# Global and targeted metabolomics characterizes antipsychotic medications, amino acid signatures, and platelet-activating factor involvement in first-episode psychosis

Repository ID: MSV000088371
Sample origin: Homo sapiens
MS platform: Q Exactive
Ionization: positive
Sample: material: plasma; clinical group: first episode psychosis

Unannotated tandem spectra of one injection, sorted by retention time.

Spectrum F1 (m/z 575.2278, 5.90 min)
(62.982, 11) | (63.914, 4) | (91.922, 8) | (103.039, 5) | (118.972, 2) | (337.690, 2) | (352.940, 2) | (396.994, 2) | (575.228, 100)

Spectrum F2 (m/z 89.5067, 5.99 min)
(55.935, 26) | (56.965, 100) | (72.937, 18) | (75.914, 2) | (80.873, 2)

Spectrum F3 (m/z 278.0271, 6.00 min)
(55.935, 6) | (56.965, 100) | (73.991, 5) | (74.975, 4) | (213.984, 5) | (231.995, 49) | (236.072, 20) | (250.006, 49) | (255.011, 13) | (273.021, 7)

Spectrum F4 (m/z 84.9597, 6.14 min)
(53.003, 5) | (56.050, 3) | (56.965, 100) | (61.926, 2) | (71.952, 10) | (84.960, 20)

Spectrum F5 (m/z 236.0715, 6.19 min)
(55.935, 33) | (56.965, 100) | (73.991, 9) | (96.857, 6) | (97.133, 6) | (174.022, 7) | (213.923, 8) | (223.159, 7) | (231.995, 46) | (236.071, 10)

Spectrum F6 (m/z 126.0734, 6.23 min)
(56.965, 100) | (71.952, 10) | (75.026, 6) | (79.021, 3) | (84.960, 76) | (93.037, 31) | (102.970, 21) | (120.981, 9) | (126.074, 3)

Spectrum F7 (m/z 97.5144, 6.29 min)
(55.935, 21) | (56.965, 100) | (72.937, 18) | (90.948, 7)

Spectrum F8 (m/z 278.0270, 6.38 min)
(55.935, 6) | (56.965, 100) | (73.991, 4) | (74.975, 5) | (213.985, 4) | (231.995, 51) | (236.072, 19) | (250.006, 54) | (255.011, 13) | (273.022, 7)

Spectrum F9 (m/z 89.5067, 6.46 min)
(55.935, 21) | (56.965, 100) | (65.087, 3) | (72.937, 13)

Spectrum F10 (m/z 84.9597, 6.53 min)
(56.965, 100) | (71.952, 10) | (84.960, 17)

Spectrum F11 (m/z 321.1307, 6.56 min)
(56.965, 10) | (79.035, 2) | (79.092, 2) | (321.131, 100)

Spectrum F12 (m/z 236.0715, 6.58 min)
(55.935, 12) | (56.965, 100) | (104.020, 6) | (107.989, 6) | (213.923, 7) | (231.995, 24) | (236.072, 7)

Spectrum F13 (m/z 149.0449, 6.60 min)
(62.990, 20) | (65.039, 31) | (79.021, 75) | (81.000, 46) | (91.058, 100) | (93.037, 79) | (95.016, 19) | (96.995, 39) | (97.008, 18) | (149.045, 46)

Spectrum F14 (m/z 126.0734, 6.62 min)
(56.965, 100) | (71.952, 10) | (75.026, 5) | (79.021, 4) | (84.960, 75) | (93.037, 36) | (102.970, 20) | (120.981, 10) | (126.074, 3)

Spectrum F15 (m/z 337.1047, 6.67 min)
(56.965, 25) | (162.802, 6) | (337.105, 100)

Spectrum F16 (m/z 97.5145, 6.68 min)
(55.935, 14) | (56.965, 100) | (72.937, 12) | (90.948, 6)

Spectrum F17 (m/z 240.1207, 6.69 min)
(55.055, 9) | (55.935, 7) | (56.965, 15) | (57.070, 13) | (67.054, 8) | (81.070, 8) | (84.960, 9) | (194.134, 7) | (240.121, 100)

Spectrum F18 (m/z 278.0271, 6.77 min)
(55.935, 4) | (56.965, 100) | (73.991, 5) | (74.975, 4) | (213.984, 4) | (231.995, 51) | (236.072, 16) | (250.006, 54) | (255.011, 13) | (273.021, 6)

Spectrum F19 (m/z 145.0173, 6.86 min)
(56.965, 100) | (60.045, 3) | (62.929, 65) | (71.952, 5) | (84.960, 21) | (88.076, 12) | (97.008, 16) | (102.970, 5) | (121.966, 25) | (122.019, 13)

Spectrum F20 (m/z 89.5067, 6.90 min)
(55.935, 16) | (56.965, 100) | (72.937, 16)

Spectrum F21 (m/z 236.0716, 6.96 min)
(55.935, 10) | (56.965, 100) | (72.937, 7) | (91.926, 9) | (135.096, 5) | (192.920, 6) | (213.922, 6) | (231.995, 34) | (232.016, 6) | (236.072, 8)

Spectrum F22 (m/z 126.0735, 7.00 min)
(56.965, 100) | (71.952, 9) | (84.960, 70) | (93.037, 11) | (102.970, 20) | (120.981, 10)

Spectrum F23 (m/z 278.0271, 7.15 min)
(56.965, 100) | (73.991, 4) | (101.932, 2) | (231.996, 39) | (232.997, 2) | (236.071, 11) | (250.006, 44) | (255.011, 10)

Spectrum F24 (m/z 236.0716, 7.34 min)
(55.935, 22) | (56.965, 100) | (73.991, 6) | (74.975, 5) | (91.923, 6) | (125.102, 5) | (142.037, 5) | (202.851, 5) | (231.996, 41) | (236.073, 9)

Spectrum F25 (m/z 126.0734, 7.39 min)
(56.965, 100) | (71.952, 11) | (84.960, 70) | (93.037, 5) | (102.970, 23) | (120.981, 12)

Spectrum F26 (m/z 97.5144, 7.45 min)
(55.935, 15) | (56.965, 100) | (72.937, 14) | (90.948, 6)

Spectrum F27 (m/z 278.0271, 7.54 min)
(55.935, 2) | (56.965, 100) | (73.991, 8) | (91.924, 3) | (231.995, 46) | (236.072, 10) | (250.006, 44) | (251.008, 3) | (255.011, 11) | (273.021, 3)

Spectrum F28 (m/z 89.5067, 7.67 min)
(55.935, 35) | (56.965, 100) | (57.935, 6) | (64.964, 4) | (72.937, 31)

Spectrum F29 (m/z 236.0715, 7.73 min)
(55.935, 23) | (56.965, 100) | (73.991, 8) | (83.928, 5) | (86.977, 5) | (91.924, 8) | (106.130, 5) | (142.867, 6) | (196.169, 9) | (231.995, 37)

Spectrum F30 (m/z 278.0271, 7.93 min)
(55.935, 3) | (56.965, 100) | (73.991, 7) | (74.976, 3) | (213.985, 4) | (231.995, 46) | (236.072, 13) | (250.006, 49) | (255.011, 11) | (273.022, 6)

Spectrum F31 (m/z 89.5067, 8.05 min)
(55.935, 33) | (56.965, 100) | (72.937, 25) | (75.958, 3)

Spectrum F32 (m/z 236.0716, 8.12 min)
(55.935, 14) | (56.965, 100) | (63.006, 3) | (73.991, 9) | (74.976, 4) | (196.170, 6) | (208.839, 4) | (231.996, 32) | (236.072, 8)

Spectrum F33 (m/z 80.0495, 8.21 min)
(53.003, 31) | (54.910, 4) | (55.018, 4) | (56.965, 100) | (63.998, 6) | (74.093, 4) | (80.049, 25)

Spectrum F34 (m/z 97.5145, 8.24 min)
(55.935, 11) | (56.965, 100) | (72.937, 11) | (90.948, 4)

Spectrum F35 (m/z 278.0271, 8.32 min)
(56.965, 100) | (73.991, 5) | (74.975, 5) | (213.984, 4) | (231.995, 55) | (232.999, 4) | (236.072, 11) | (250.006, 53) | (255.011, 12) | (273.022, 7)

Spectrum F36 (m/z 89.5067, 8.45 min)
(53.920, 3) | (55.935, 27) | (56.965, 100) | (57.935, 3) | (72.937, 18)

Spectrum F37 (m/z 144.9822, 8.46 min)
(56.965, 32) | (60.045, 4) | (62.929, 100) | (84.960, 16) | (88.076, 6) | (97.007, 16) | (102.970, 7) | (103.955, 2) | (121.966, 50) | (122.019, 16)

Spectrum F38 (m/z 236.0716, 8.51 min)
(52.972, 3) | (55.935, 19) | (56.965, 100) | (72.937, 3) | (73.992, 6) | (74.975, 6) | (214.879, 4) | (231.996, 31) | (236.070, 5)

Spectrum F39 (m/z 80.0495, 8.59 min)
(53.003, 39) | (56.965, 100) | (63.998, 7) | (71.926, 6) | (72.906, 7) | (80.050, 15)

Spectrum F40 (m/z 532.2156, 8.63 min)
(56.965, 100) | (172.943, 9) | (190.953, 4) | (195.959, 12) | (213.969, 17) | (251.859, 2) | (403.388, 2) | (445.157, 8) | (486.185, 3) | (509.199, 8)

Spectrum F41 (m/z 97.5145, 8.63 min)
(55.935, 11) | (56.965, 100) | (72.937, 12) | (90.948, 4)

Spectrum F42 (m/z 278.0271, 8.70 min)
(56.965, 100) | (73.991, 5) | (74.975, 4) | (213.984, 4) | (231.995, 50) | (236.072, 10) | (250.006, 50) | (251.010, 3) | (255.011, 12) | (273.022, 7)

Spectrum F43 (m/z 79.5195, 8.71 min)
(53.003, 28) | (53.162, 4) | (55.018, 5) | (56.965, 100) | (64.483, 4)

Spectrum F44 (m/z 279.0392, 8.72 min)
(56.965, 100) | (57.070, 4) | (73.991, 6) | (227.022, 4) | (231.994, 41) | (250.006, 39) | (251.010, 5) | (252.001, 4) | (255.011, 5) | (279.039, 55)

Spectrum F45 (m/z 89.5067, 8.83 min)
(55.935, 41) | (56.965, 100) | (57.935, 9) | (70.962, 4) | (72.937, 26) | (85.964, 4)

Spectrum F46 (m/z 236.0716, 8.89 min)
(51.023, 5) | (55.935, 7) | (56.965, 100) | (57.070, 5) | (72.937, 6) | (73.991, 4) | (91.923, 9) | (136.905, 4) | (187.962, 4) | (231.996, 38)

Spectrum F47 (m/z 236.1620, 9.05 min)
(51.023, 5) | (55.055, 5) | (55.935, 10) | (56.965, 100) | (67.054, 5) | (73.991, 11) | (74.976, 5) | (196.169, 11) | (231.996, 38) | (236.162, 34)

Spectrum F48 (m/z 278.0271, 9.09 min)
(56.965, 100) | (73.991, 5) | (74.975, 5) | (213.984, 4) | (231.995, 47) | (232.998, 3) | (236.072, 9) | (250.006, 50) | (255.011, 11) | (273.022, 6)

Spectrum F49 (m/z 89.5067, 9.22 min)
(55.935, 27) | (56.965, 100) | (57.935, 8) | (66.924, 3) | (68.894, 3) | (72.937, 19) | (73.028, 3) | (74.922, 3)

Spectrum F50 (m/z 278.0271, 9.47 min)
(56.965, 100) | (73.991, 4) | (74.976, 5) | (213.984, 4) | (231.995, 50) | (236.072, 9) | (250.006, 50) | (251.009, 3) | (255.011, 11) | (273.022, 6)

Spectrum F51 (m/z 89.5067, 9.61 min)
(54.938, 4) | (55.042, 4) | (55.935, 35) | (56.965, 100) | (57.935, 17) | (72.937, 17)

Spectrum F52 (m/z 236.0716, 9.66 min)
(55.935, 8) | (56.965, 100) | (73.992, 5) | (81.070, 4) | (139.020, 4) | (196.171, 4) | (231.995, 35) | (236.071, 7)

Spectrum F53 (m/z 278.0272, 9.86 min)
(56.965, 100) | (73.991, 5) | (74.975, 5) | (213.984, 4) | (231.995, 49) | (232.997, 4) | (236.072, 9) | (250.006, 52) | (255.011, 12) | (273.022, 6)

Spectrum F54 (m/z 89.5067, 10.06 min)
(50.897, 3) | (55.935, 38) | (56.965, 100) | (57.935, 22) | (72.937, 20)

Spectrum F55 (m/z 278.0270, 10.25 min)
(56.965, 100) | (57.070, 29) | (73.991, 5) | (179.107, 4) | (213.985, 3) | (231.995, 38) | (235.169, 11) | (236.072, 8) | (250.006, 47) | (255.010, 4)

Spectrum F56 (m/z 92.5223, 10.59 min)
(52.019, 34) | (59.931, 100) | (60.958, 28) | (61.928, 11) | (62.929, 12)

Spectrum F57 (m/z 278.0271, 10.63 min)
(56.965, 100) | (73.991, 5) | (74.975, 5) | (213.984, 4) | (231.995, 50) | (236.072, 9) | (250.006, 51) | (251.008, 4) | (255.011, 12) | (273.022, 6)

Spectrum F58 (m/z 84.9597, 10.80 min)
(53.003, 5) | (56.965, 100) | (71.952, 12) | (84.960, 11)

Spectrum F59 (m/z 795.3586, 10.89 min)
(86.096, 7) | (125.000, 3) | (184.073, 13) | (409.175, 100) | (410.176, 12) | (795.360, 8)

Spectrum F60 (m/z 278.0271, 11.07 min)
(51.023, 3) | (56.965, 100) | (73.991, 7) | (74.976, 3) | (231.995, 42) | (236.072, 4) | (250.006, 39) | (255.010, 11) | (261.185, 3) | (273.021, 4)
